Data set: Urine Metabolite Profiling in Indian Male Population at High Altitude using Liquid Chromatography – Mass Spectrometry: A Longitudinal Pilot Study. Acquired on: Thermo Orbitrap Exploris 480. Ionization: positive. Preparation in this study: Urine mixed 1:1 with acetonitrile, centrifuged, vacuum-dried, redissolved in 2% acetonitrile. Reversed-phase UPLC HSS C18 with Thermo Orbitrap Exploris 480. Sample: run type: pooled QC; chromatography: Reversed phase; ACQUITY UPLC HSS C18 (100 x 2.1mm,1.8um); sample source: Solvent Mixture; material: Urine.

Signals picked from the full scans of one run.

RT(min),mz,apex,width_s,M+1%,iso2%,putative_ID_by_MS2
0.09,102.128,5.8e7,6,-,-,
0.29,102.128,5.6e7,5,7,-,
0.36,102.128,6.3e7,9,7,-,
0.49,102.128,5.7e7,3,8,-,
0.56,102.128,6.1e7,15,7,-,C6H16N+
0.61,125.986,2.2e7,4,10,-,
0.63,110.009,2.1e8,6,3,14,
0.63,128.020,1.4e8,4,4,18,
0.64,151.036,1.2e8,5,5,12,
0.64,125.986,7.3e7,5,3,-,
0.64,147.025,5.4e7,5,2,15,
0.64,129.015,4.2e7,5,13,15,
0.64,261.006,2.7e7,5,24,25,
0.64,111.010,2.6e7,5,6,4,
0.64,129.020,2.2e7,5,9,4,
0.64,144.992,1.8e7,5,-,-,
0.66,128.019,1.8e8,4,3,14,
0.66,242.000,8.6e7,5,23,27,
0.66,170.041,3.3e7,5,4,17,
0.66,223.990,3.2e7,5,23,25,
0.66,239.967,2.5e7,5,3,15,
0.66,216.951,1.8e7,5,13,15,
0.66,218.984,1.8e7,5,2,25,
0.68,203.223,3.2e7,7,12,-,Spermine; C10H26N4 [M+H]+
0.76,170.093,2.5e7,7,7,-,C7H12N3O2+
0.76,189.160,1.9e7,5,10,-,Nepsilon;nepsilon;nepsilon-trimethyllysine; C9H20N2O2 [M+H]+
0.79,152.022,4.3e7,4,-,-,
0.81,162.113,5.3e7,4,6,-,C7H16NO3+
0.81,249.108,3.7e7,3,-,-,
0.81,137.071,2.1e7,4,-,-,
0.82,114.066,3.1e9,5,0,-,
0.82,227.125,4.3e8,4,8,5,C8H15N6O2+
0.82,132.077,8.5e7,5,5,-,C4H10N3O2+
0.82,115.063,3.5e7,5,-,-,
0.82,189.135,2.1e7,4,-,-,
0.84,115.070,1.1e8,7,3,-,
0.84,118.086,5.2e7,3,5,-,
0.84,139.059,3.4e7,4,7,-,
0.86,144.102,6.1e8,6,0,1,C7H14NO2+
0.86,141.066,6.2e7,5,6,-,
0.86,219.171,4.5e7,4,10,-,
0.86,116.107,4.5e7,6,7,-,
0.86,146.081,1.8e7,9,7,-,
0.87,229.119,2.4e8,6,12,1,
0.87,176.103,1.0e8,4,6,-,
0.87,259.093,7.8e7,4,11,-,C10H15N2O6+
0.87,145.105,6.3e7,5,3,-,
0.87,102.128,3.8e7,10,-,-,C6H16N+
0.87,287.197,2.8e7,4,-,-,
0.87,131.118,2.5e7,4,-,-,
0.89,120.066,4.2e7,4,5,-,
0.90,174.088,6.6e7,6,7,1,
0.90,212.103,6.2e7,6,9,-,C9H14N3O3+
0.90,173.092,1.8e7,4,12,25,
0.94,143.118,1.4e8,5,8,-,C7H15N2O+
0.94,189.124,4.6e7,4,9,-,
0.94,193.097,4.6e7,3,10,-,
0.94,286.213,3.2e7,5,16,-,
0.94,181.053,2.5e7,5,7,5,
0.95,203.139,1.7e8,3,15,1,C9H19N2O3+
0.95,217.130,1.7e8,6,9,6,
0.95,269.125,1.6e8,5,12,-,N-Acetyl-L-carnosine; C11H16N4O4 [M+H]+
0.95,267.059,7.7e7,5,10,1,
0.95,217.155,7.3e7,5,11,-,
0.95,160.133,6.5e7,5,10,-,C8H18NO2+
0.97,114.066,7.4e8,11,-,-,
0.97,146.093,1.9e8,6,6,4,4-guanidinobutanoic acid; C5H11N3O2 [M+H]+
0.97,169.134,3.0e7,5,11,-,C9H17N2O+
0.98,203.139,3.1e8,4,8,1,C9H19N2O3+
0.98,156.077,2.5e7,6,9,-,
1.00,102.128,4.6e7,9,-,-,C6H16N+
1.02,139.050,8.1e7,5,7,-,Urocanic acid; C6H6N2O2 [M+H]+
1.02,115.070,2.2e7,18,-,-,
1.03,158.118,4.2e8,5,9,-,C8H16NO2+
1.03,204.123,3.0e8,6,9,1,Acetylcarnitine; C9H18NO4 [M]+
1.03,215.017,1.6e8,5,7,2,
1.03,230.991,1.9e7,4,-,-,
1.05,188.103,7.3e7,6,7,3,C7H14N3O3+
1.05,230.125,1.8e7,4,9,-,
1.07,282.120,2.5e8,5,12,1,C11H16N5O4+
1.07,190.119,5.0e7,3,-,-,
1.07,142.086,4.8e7,4,8,-,C7H12NO2+
1.07,103.131,3.7e7,4,2,-,
1.07,169.036,2.2e7,5,-,-,
1.07,243.207,2.1e7,4,13,-,
1.07,239.225,2.0e7,5,12,34,
1.08,166.073,3.3e8,5,2,-,C6H8N5O+
1.08,167.076,2.1e7,4,-,-,
1.10,102.128,3.3e8,4,9,-,C6H16N+
1.11,229.155,7.4e8,12,-,-,C11H21N2O3+
1.11,114.066,3.6e8,8,-,-,
1.11,190.119,1.1e8,6,7,-,
1.11,137.046,9.6e7,5,5,-,
1.11,346.125,3.5e7,5,13,-,
1.11,130.050,2.5e7,16,-,-,
1.13,215.103,2.2e7,8,10,-,
1.13,150.059,2.0e7,7,6,5,
1.13,162.076,1.9e7,8,8,-,
1.15,259.104,3.2e7,5,10,-,Acadesine; C9H14N4O5 [M+H]+
1.16,215.017,5.4e7,4,6,1,
1.18,160.133,1.8e8,5,9,-,C8H18NO2+
1.20,102.128,8.4e7,6,-,-,C6H16N+
1.21,230.158,8.5e7,12,-,-,
1.21,322.077,7.0e7,4,12,-,C11H16NO10+
1.21,240.110,3.1e7,5,11,-,
1.21,344.059,2.6e7,5,14,-,C11H15NNaO10+
1.21,114.055,2.5e7,7,6,-,
1.23,376.129,4.3e7,4,13,4,
1.23,158.081,1.9e7,5,12,-,
1.23,158.093,1.8e7,4,-,-,
1.24,215.139,3.3e7,15,-,-,C10H19N2O3+
1.26,175.108,4.4e7,6,6,59,C7H15N2O3+
1.26,116.071,3.2e7,6,6,-,
1.28,262.129,5.5e7,10,11,-,CAR 4:1;O2; C11H19NO6 [M+H]+
1.28,202.119,4.0e7,8,9,-,C8H16N3O3+
1.28,231.146,3.7e7,6,9,-,
1.28,385.130,1.8e7,5,14,-,
1.28,238.094,1.8e7,5,9,-,
1.29,230.187,8.6e7,5,10,-,
1.29,166.073,4.0e7,5,6,-,
1.29,235.119,3.2e7,5,11,-,C11H15N4O2+
1.29,182.068,2.5e7,5,7,-,
1.31,241.155,1.2e8,11,12,1,C12H21N2O3+
1.32,208.064,8.8e7,3,-,-,C7H14NO4S+
1.36,160.108,4.9e8,6,0,-,C6H14N3O2+
1.36,102.128,5.3e7,4,-,-,
1.36,161.112,3.1e7,6,3,-,
1.37,208.064,2.1e8,8,8,4,C7H14NO4S+
1.37,191.038,3.9e7,9,7,4,C7H11O4S+
1.37,100.076,1.8e7,6,10,-,
1.39,204.135,2.8e7,6,8,-,C8H18N3O3+
1.39,248.059,2.3e7,5,12,5,
1.41,215.139,4.4e7,6,11,-,C10H19N2O3+
1.41,119.016,2.1e7,7,5,4,
1.42,300.156,3.0e7,5,13,-,
1.45,182.081,1.7e8,7,10,1,Tyrosine; C9H11NO3 [M+H]+
1.45,114.066,1.6e8,7,-,-,
1.45,268.104,7.3e7,5,12,2,C10H13N5O4 [M+H]+
1.45,165.055,4.9e7,7,10,-,
1.45,136.076,2.2e7,5,10,-,
1.45,112.051,1.9e7,7,3,-,
1.47,170.093,3.8e8,6,7,-,C7H12N3O2+
1.47,262.129,2.3e7,11,10,-,CAR 4:1;O2; C11H19NO6 [M+H]+
1.49,229.155,1.9e8,12,-,-,C11H21N2O3+
1.50,121.065,2.4e7,5,9,-,
1.52,114.066,1.7e8,17,-,-,
1.54,174.124,1.5e8,3,10,-,C7H16N3O2+
1.55,114.066,1.2e8,6,5,-,
1.60,227.176,4.4e7,7,12,-,C12H23N2O2+
1.63,132.102,9.5e7,6,7,-,
1.63,245.161,2.2e7,6,11,-,C10H21N4O3+
1.63,365.175,2.1e7,8,17,4,
1.66,229.155,2.0e8,16,-,-,C11H21N2O3+
1.66,234.043,2.7e7,5,7,4,C8H12NO5S+
1.66,271.093,2.0e7,6,14,-,
1.68,114.066,8.6e7,5,-,-,
1.68,182.081,2.3e7,9,-,-,Tyrosine; C9H11NO3 [M+H]+
1.70,262.038,6.6e7,11,10,4,C9H12NO6S+
1.70,523.070,2.7e7,9,20,8,C18H23N2O12S2+
1.73,102.128,6.1e7,24,-,-,
1.75,174.124,2.9e8,6,0,2,C7H16N3O2+
1.75,146.081,7.0e7,6,7,1,
1.75,175.127,2.3e7,6,2,3,
1.81,147.048,1.7e8,8,6,5,C6H11O2S+
1.83,164.074,1.5e8,8,6,5,C6H14NO2S+
1.84,217.119,2.4e8,8,10,1,2;5-Bis(acetylamino)pentanoic acid; C9H16N2O4 [M+H]+
1.84,380.186,7.9e7,7,15,4,C15H30N3O6S+
1.84,154.050,5.0e7,6,8,-,
1.84,218.139,3.7e7,8,11,1,
1.84,199.108,3.6e7,7,12,-,
1.84,239.101,2.0e7,9,9,-,
1.86,330.060,2.4e7,6,11,-,
1.87,130.050,3.3e7,4,-,-,
1.89,153.066,3.7e8,7,8,-,C7H9N2O2+
1.89,221.092,6.6e7,3,21,-,C11H13N2O3+
1.91,114.066,6.1e7,4,-,-,
1.91,102.128,4.9e7,4,-,-,
1.92,276.145,1.9e8,8,13,1,
1.92,221.092,1.1e8,4,12,1,C11H13N2O3+
1.92,203.082,6.7e7,6,11,-,C11H11N2O2+
1.92,220.064,4.1e7,7,9,4,
1.94,184.061,7.1e7,5,9,1,
1.94,166.050,2.4e7,5,8,-,
1.96,260.150,6.0e7,7,14,-,CAR 5:1;O; C12H21NO5 [M+H]+
1.96,300.058,3.0e7,9,10,9,
1.97,257.114,5.4e7,6,11,-,
1.99,447.108,3.1e7,9,18,4,C17H23N2O10S+
2.00,222.080,4.1e7,8,8,5,C8H16NO4S+
2.00,172.097,1.8e7,3,15,-,C8H14NO3+
2.02,229.155,7.9e8,8,12,1,C11H21N2O3+
2.04,189.124,5.4e7,6,9,-,C8H17N2O3+
2.04,457.303,3.0e7,7,18,3,
2.04,172.097,2.9e7,4,9,-,C8H14NO3+
2.05,232.130,2.8e7,5,11,1,
2.07,200.092,2.1e7,7,9,-,C9H14NO4+
2.10,290.135,1.8e7,13,13,-,C11H20N3O6+
2.12,182.068,5.8e7,6,5,-,C6H8N5O2+
2.12,114.066,4.9e7,6,-,-,
2.13,102.128,6.6e7,5,-,-,C6H16N+
2.17,174.149,2.6e7,8,11,-,C9H20NO2+
2.18,271.093,1.4e8,7,12,1,C11H15N2O6+
2.18,130.050,3.7e7,4,-,-,
2.20,102.128,6.7e7,15,-,-,C6H16N+
2.21,220.064,1.8e8,4,-,-,C8H14NO4S+
2.21,262.165,8.5e7,10,12,1,CAR 5:0;O; C12H23NO5 [M+H]+
2.25,167.057,2.8e7,6,5,-,C6H7N4O2+
2.26,130.050,2.8e8,6,6,1,
2.26,114.066,3.8e7,16,-,-,
2.26,242.046,2.7e7,7,8,5,C8H13NNaO4S+
2.26,221.068,2.0e7,7,7,5,
2.26,174.149,1.8e7,4,-,-,C9H20NO2+
2.28,130.050,2.3e8,3,7,1,
2.28,217.119,4.3e7,6,9,1,C9H17N2O4+
2.30,152.071,8.8e7,3,-,-,C8H10NO2+
2.33,152.071,2.7e8,3,-,-,C8H10NO2+
2.38,388.136,4.5e8,12,16,2,C15H22N3O9+
2.38,328.103,1.9e8,12,16,1,Acetaminophen glucuronide; C14H17NO8 [M+H]+
2.38,345.130,1.3e8,12,15,2,C14H17NO8 [M+NH4]+
2.38,655.199,1.1e8,9,31,8,C28H35N2O16+
2.38,183.113,4.1e7,7,10,-,C9H15N2O2+
2.38,153.074,2.4e7,12,6,-,
2.41,241.094,5.8e7,6,10,2,C9H13N4O4+
2.41,568.189,3.7e7,6,26,6,
2.42,350.085,2.4e7,15,-,-,
2.46,102.128,5.8e7,6,-,-,
2.49,230.139,4.9e7,10,12,-,CAR 4:1; C11H19NO4 [M+H]+
2.59,254.162,8.0e7,6,12,1,
2.59,167.057,2.0e7,6,6,-,C6H7N4O2+
2.60,153.041,1.9e7,7,6,-,
2.60,222.080,1.8e7,3,-,-,C8H16NO4S+
2.64,114.066,2.9e7,17,-,-,
2.64,158.027,1.8e7,6,6,4,
2.65,102.128,5.8e7,3,-,-,
2.65,222.080,4.5e7,6,9,5,C8H16NO4S+
2.65,130.050,3.2e7,5,5,-,
2.67,247.129,5.9e7,12,11,1,C10H19N2O5+
2.67,100.076,2.2e7,4,-,-,
2.68,288.145,5.3e7,15,14,1,C13H22NO6+
2.75,250.094,2.1e7,6,9,-,
2.78,102.128,5.9e7,7,-,-,
2.78,166.073,5.7e7,4,7,1,
2.81,298.115,7.6e7,7,12,1,
2.85,166.086,2.3e8,4,12,-,
2.88,102.128,5.2e7,4,-,-,
2.88,167.057,4.6e7,7,6,-,
2.89,166.086,2.7e8,5,10,-,
2.89,114.066,2.4e7,18,-,-,
2.91,120.081,1.0e8,6,9,-,
2.91,102.128,5.4e7,5,-,-,
2.91,167.090,2.7e7,4,5,-,
2.93,195.077,2.1e7,3,-,-,C9H10N2O3 [M+H]+
2.94,120.045,2.6e7,4,10,-,
2.99,195.077,4.7e7,6,10,1,C9H10N2O3 [M+H]+
3.01,367.151,1.3e8,14,18,2,
3.01,245.150,1.8e7,6,12,-,
3.04,102.128,5.6e7,8,-,-,
3.04,276.145,1.9e7,8,13,-,
3.07,170.045,4.3e7,8,7,1,C7H7NO4 [M+H]+
3.10,211.072,4.5e7,8,9,1,C9H11N2O4+
3.15,114.066,2.0e7,14,-,-,
3.20,151.062,1.4e8,8,7,-,C6H7N4O+
3.20,283.104,3.7e7,8,12,1,C11H15N4O5+
3.27,102.128,6.2e7,24,-,-,C6H16N+
3.27,303.072,3.3e7,12,14,2,
3.33,271.075,2.1e8,8,12,4,
3.35,154.050,3.4e7,4,-,-,C7H8NO3+
3.36,158.081,2.6e7,8,7,2,C7H12NO3+
3.40,154.050,3.9e7,7,7,1,C7H8NO3+
3.41,100.076,2.2e7,8,8,-,C5H10NO+
3.44,232.028,1.2e8,6,9,1,C8H9NO5S [M+H]+
3.44,166.073,1.9e7,4,7,-,
3.46,152.071,7.2e7,11,0,-,C8H10NO2+
3.48,298.115,2.5e7,7,12,-,
3.49,102.128,5.0e7,5,-,-,C6H16N+
3.59,154.061,3.8e7,6,7,2,C6H8N3O2+
3.59,286.104,2.8e7,6,12,-,
3.67,413.125,6.5e7,5,15,4,C15H21N6O6S+
3.69,251.078,1.8e7,5,9,-,C10H11N4O4+
3.70,227.103,7.6e7,7,10,1,PyroGlu-Pro; C10H14N2O4 [M+H]+
3.72,255.098,5.3e7,6,12,1,C11H15N2O5+
3.75,234.098,2.4e7,5,9,-,C9H16NO6+
3.77,220.118,1.3e8,5,10,1,pantothenic acid; C9H17NO5 [M+H]+
3.77,208.134,2.8e7,3,-,-,Phenylalanine betaine; C12H17NO2 [M+H]+
3.80,281.114,1.9e8,6,14,1,C13H17N2O5+
3.80,152.071,1.8e8,6,9,-,C8H10NO2+
3.82,208.134,9.5e7,5,13,1,Phenylalanine betaine; C12H17NO2 [M+H]+
3.82,326.146,8.8e7,4,14,-,
3.87,290.160,1.8e8,5,14,1,CAR 6:1;O2; C13H23NO6 [M+H]+
3.88,121.029,6.0e7,3,-,-,
3.90,196.061,7.8e7,3,10,-,
3.90,102.128,5.6e7,13,-,-,
3.91,121.029,1.3e8,5,8,-,
3.93,232.155,7.4e8,6,12,1,CAR 4:0; C11H21NO4 [M+H]+
3.96,182.081,9.6e7,5,7,1,C9H12NO3+
3.96,418.146,6.9e7,5,16,3,C16H24N3O10+
3.96,375.141,4.4e7,5,15,3,C15H23N2O9+
4.00,269.150,5.5e7,5,14,-,C13H21N2O4+
4.03,392.156,3.2e7,4,17,-,C16H26NO10+
4.03,181.072,2.9e7,5,8,4,C7H9N4O2+
4.04,290.160,1.6e8,6,13,1,CAR 6:1;O2; C13H23NO6 [M+H]+
4.06,274.165,3.0e7,8,14,-,CAR 6:1;O; C13H23NO5 [M+H]+
4.08,312.131,4.0e8,5,13,1,
4.08,180.088,1.7e8,4,7,-,C7H10N5O+
4.08,623.254,2.8e7,4,-,-,C24H35N10O10+
4.11,247.129,9.4e7,6,11,1,C10H19N2O5+
4.13,376.125,7.3e7,5,16,2,C15H22NO10+
4.13,305.087,6.4e7,6,14,-,C12H17O9+
4.13,419.131,2.0e7,4,18,-,
4.14,384.116,1.6e8,5,15,2,S-N6-succinyladenosine; C14H17N5O8 [M+H]+
4.14,252.073,3.3e7,5,9,-,C9H10N5O4+
4.14,178.090,2.9e7,4,7,-,C7H16NO2S+
4.14,161.063,2.7e7,5,8,-,C7H13O2S+
4.16,318.192,3.6e7,4,15,-,CAR 8:1;O2; C15H27NO6 [M+H]+
4.16,274.119,3.5e7,5,16,-,C14H15N3O3 [M+H]+
4.16,129.055,2.2e7,4,9,-,
4.19,302.160,6.6e7,4,15,-,CAR 7:2;O2; C14H23NO6 [M+H]+
4.21,207.111,3.0e7,5,7,-,
4.21,125.108,2.8e7,6,7,-,
4.21,262.039,2.4e7,5,9,5,C9H12NO6S+
4.21,182.082,2.0e7,5,8,-,C9H12NO3+
4.22,185.129,7.5e8,6,0,-,C9H17N2O2+
4.22,186.132,7.3e7,6,4,-,
4.22,126.092,3.9e7,6,-,-,C7H12NO+
4.24,102.128,4.3e7,6,-,-,
4.25,196.061,4.2e7,5,9,-,C9H10NO4+
4.25,280.085,1.9e7,5,9,-,
4.27,121.029,2.2e7,5,7,-,
4.27,281.114,2.2e7,5,14,-,C13H17N2O5+
4.27,143.071,1.8e7,5,7,-,C7H11O3+
4.32,197.067,2.9e7,4,8,-,
4.34,237.124,6.8e7,4,12,-,C12H17N2O3+
4.34,279.134,4.6e7,6,16,-,
4.34,255.134,4.2e7,4,13,-,C12H19N2O4+
4.34,175.123,4.1e7,4,11,-,C11H15N2+
4.38,248.096,1.3e8,4,11,4,C10H18NO4S+
4.38,304.151,6.1e7,6,12,1,C12H22N3O6+
4.38,231.069,2.1e7,4,11,-,C10H15O4S+
4.40,298.097,8.5e7,5,12,4,5'-methylthioadenosine; C11H15N5O3S [M+H]+
4.40,295.166,3.5e7,4,15,-,C15H23N2O4+
4.42,256.130,6.9e7,4,12,1,C11H18N3O4+
4.45,284.063,1.5e8,5,9,8,C9H18NO5S2+
4.45,302.197,9.8e7,5,16,-,CAR 8:1;O; C15H27NO5 [M+H]+
4.45,276.181,7.8e7,5,14,1,CAR 6:0;O; C13H25NO5 [M+H]+
4.45,247.129,7.2e7,5,11,-,C10H19N2O5+
4.47,181.061,2.6e8,5,8,2,
4.47,285.145,1.5e8,6,13,1,C13H21N2O5+
4.47,181.072,6.1e7,4,6,-,
4.47,102.128,4.9e7,8,-,-,
4.47,135.056,2.3e7,5,9,-,
4.48,287.161,2.2e7,4,13,-,C13H23N2O5+
4.50,875.363,1.9e7,5,41,11,
4.53,231.134,4.5e7,5,11,-,
4.55,261.145,1.1e8,4,12,-,gamma-Glutamylleucine; C11H20N2O5 [M+H]+
4.55,151.039,3.0e7,5,8,-,
4.55,205.097,1.9e7,6,-,-,C11H13N2O2+
4.58,211.058,3.5e7,5,10,-,
4.58,530.178,3.4e7,4,29,5,
4.59,188.071,6.5e8,4,5,1,
4.59,301.140,5.1e8,4,14,1,C13H21N2O6+
4.59,205.097,3.5e8,4,3,-,C11H13N2O2+
4.59,505.230,1.9e8,4,24,4,C24H33N4O8+
4.59,189.074,5.5e7,4,9,-,
4.59,146.060,3.9e7,3,10,-,
4.59,283.129,3.4e7,4,11,-,C13H19N2O5+
4.59,393.167,3.0e7,4,23,-,
4.59,206.101,3.0e7,4,6,-,
4.59,426.213,2.9e7,5,26,4,
4.59,323.122,2.0e7,5,15,-,
4.61,300.181,3.1e7,8,16,-,CAR 8:2;O; C15H25NO5 [M+H]+
4.63,296.150,1.2e8,4,16,-,C15H22NO5+
4.64,287.161,1.7e8,5,13,1,
4.66,255.134,4.7e7,4,13,-,C12H19N2O4+
4.71,281.114,7.5e7,5,15,1,
4.71,102.128,5.6e7,17,-,-,C6H16N+
4.71,250.111,2.6e7,4,10,4,C10H20NO4S+
4.72,206.045,5.8e7,5,11,-,
4.74,304.176,1.2e8,5,16,1,CAR 7:1;O2; C14H25NO6 [M+H]+
4.76,302.197,5.4e7,10,15,1,CAR 8:1;O; C15H27NO5 [M+H]+
4.76,102.128,5.4e7,6,-,-,C6H16N+
4.77,314.160,1.8e8,4,16,1,C15H24NO6+
4.79,250.075,2.8e8,4,10,4,C9H16NO5S+
4.79,232.064,1.5e8,4,9,4,C9H14NO4S+
4.79,204.069,7.9e7,4,8,5,C8H14NO3S+
4.79,499.142,4.0e7,4,18,8,C18H31N2O10S2+
4.79,272.057,3.0e7,4,9,4,C9H15NNaO5S+
4.79,168.048,2.4e7,4,7,-,
4.79,144.048,2.1e7,4,8,-,
4.84,102.128,5.1e7,6,-,-,C6H16N+
4.84,338.145,4.0e7,4,14,4,C13H24NO9+
4.84,330.167,3.0e7,5,16,-,C14H24N3O6+
4.84,340.103,1.7e7,5,15,-,C15H18NO8+
4.85,338.135,2.6e7,5,15,-,
4.87,301.140,2.7e7,5,14,1,C13H21N2O6+
4.89,244.155,2.9e8,5,12,1,
4.89,287.161,1.8e8,5,13,1,
4.89,413.142,1.7e8,5,16,2,N6-Threonylcarbamoyladenosine; C15H20N6O8 [M+H]+
4.89,281.114,5.7e7,4,13,1,
4.89,102.128,4.9e7,6,-,-,C6H16N+
4.89,281.100,2.6e7,5,-,-,
4.92,248.165,2.2e7,5,14,-,
